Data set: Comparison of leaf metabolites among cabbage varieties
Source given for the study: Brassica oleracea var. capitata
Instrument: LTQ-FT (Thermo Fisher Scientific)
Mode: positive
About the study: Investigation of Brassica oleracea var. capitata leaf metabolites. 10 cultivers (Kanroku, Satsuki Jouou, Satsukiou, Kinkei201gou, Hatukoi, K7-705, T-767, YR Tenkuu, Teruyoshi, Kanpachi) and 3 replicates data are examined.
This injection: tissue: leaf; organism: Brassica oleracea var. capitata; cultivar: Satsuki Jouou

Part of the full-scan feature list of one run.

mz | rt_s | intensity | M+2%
378.035 | 1107 | 3.9e5 | -
441.099 | 1107 | 1.0e5 | -
318.156 | 1109 | 2.0e5 | -
700.281 | 1116 | 1.2e5 | -
236.184 | 1116 | 5.6e4 | -
1087.352 | 1120 | 6.3e4 | -
399.122 | 1122 | 8.3e5 | 4
496.105 | 1122 | 7.7e5 | 12
877.194 | 1122 | 1.9e5 | -
479.079 | 1122 | 1.4e5 | -
974.176 | 1122 | 1.3e5 | 14
513.132 | 1122 | 1.2e5 | 15
399.111 | 1122 | 1.1e5 | -
991.203 | 1122 | 8.1e4 | -
399.118 | 1124 | 1.2e5 | -
470.104 | 1132 | 7.1e4 | -
457.127 | 1135 | 6.7e4 | -
387.128 | 1137 | 8.2e4 | -
369.118 | 1137 | 7.8e4 | -
613.126 | 1139 | 2.0e5 | -
235.180 | 1150 | 2.7e5 | -
476.227 | 1150 | 1.6e5 | -
663.213 | 1150 | 8.7e4 | -
404.155 | 1160 | 5.8e5 | -
790.276 | 1160 | 3.5e5 | 7
225.076 | 1160 | 1.2e5 | -
773.250 | 1160 | 1.2e5 | -
404.151 | 1160 | 8.1e4 | -
310.165 | 1162 | 1.7e6 | 2
556.105 | 1162 | 4.0e5 | 7
310.162 | 1162 | 2.6e5 | 11
310.158 | 1162 | 2.4e5 | -
790.236 | 1162 | 6.3e4 | -
387.201 | 1168 | 3.0e5 | -
387.197 | 1168 | 5.4e4 | -
235.180 | 1170 | 2.9e5 | -
235.180 | 1175 | 2.8e5 | -
236.184 | 1189 | 6.1e4 | -
379.038 | 1189 | 6.0e4 | -
487.192 | 1198 | 5.7e4 | -
235.180 | 1205 | 3.1e5 | -
444.201 | 1210 | 1.1e5 | -
339.107 | 1212 | 5.7e4 | -
772.266 | 1225 | 8.3e4 | -
235.180 | 1227 | 3.0e5 | -
341.134 | 1227 | 6.4e4 | -
251.085 | 1229 | 1.5e5 | -
560.270 | 1229 | 7.0e4 | -
236.184 | 1240 | 6.9e4 | -
418.022 | 1244 | 1.4e5 | -
437.148 | 1261 | 1.1e5 | -
540.612 | 1265 | 5.8e4 | -
869.271 | 1267 | 7.0e4 | -
236.184 | 1297 | 6.7e4 | -
235.180 | 1304 | 3.2e5 | -
380.032 | 1306 | 1.4e5 | -
236.184 | 1314 | 7.1e4 | -
379.038 | 1324 | 6.3e4 | -
236.184 | 1338 | 7.0e4 | -
378.025 | 1343 | 6.2e4 | -
697.233 | 1347 | 5.8e4 | -
377.041 | 1351 | 8.2e4 | -
496.131 | 1362 | 2.5e5 | 14
469.120 | 1362 | 7.7e4 | -
379.038 | 1362 | 7.1e4 | -
235.180 | 1364 | 3.3e5 | -
469.353 | 1371 | 5.5e4 | -
306.097 | 1375 | 2.1e5 | -
380.032 | 1375 | 1.4e5 | -
914.370 | 1375 | 5.9e4 | -
323.123 | 1377 | 2.4e5 | -
628.213 | 1377 | 7.1e4 | -
235.180 | 1386 | 3.3e5 | -
236.184 | 1392 | 6.8e4 | -
378.035 | 1397 | 4.3e5 | -
531.170 | 1399 | 1.9e6 | 3
772.266 | 1399 | 8.4e5 | 9
235.180 | 1399 | 3.4e5 | -
772.227 | 1399 | 1.2e5 | -
1061.334 | 1399 | 1.0e5 | -
1285.404 | 1399 | 6.3e4 | -
353.134 | 1404 | 7.0e4 | -
236.184 | 1409 | 7.8e4 | -
501.160 | 1417 | 4.7e5 | -
742.255 | 1417 | 2.6e5 | 7
236.184 | 1426 | 6.9e4 | -
377.041 | 1436 | 8.4e4 | -
235.180 | 1438 | 3.5e5 | -
235.176 | 1438 | 6.4e4 | -
531.170 | 1444 | 6.0e4 | -
772.265 | 1444 | 5.5e4 | -
457.206 | 1453 | 1.4e5 | -
474.233 | 1453 | 5.3e4 | -
236.184 | 1459 | 5.8e4 | -
501.093 | 1470 | 7.3e4 | -
459.222 | 1479 | 5.8e4 | -
235.180 | 1481 | 3.4e5 | -
235.180 | 1494 | 3.3e5 | -
235.176 | 1494 | 5.5e4 | -
978.323 | 1511 | 3.1e5 | 16
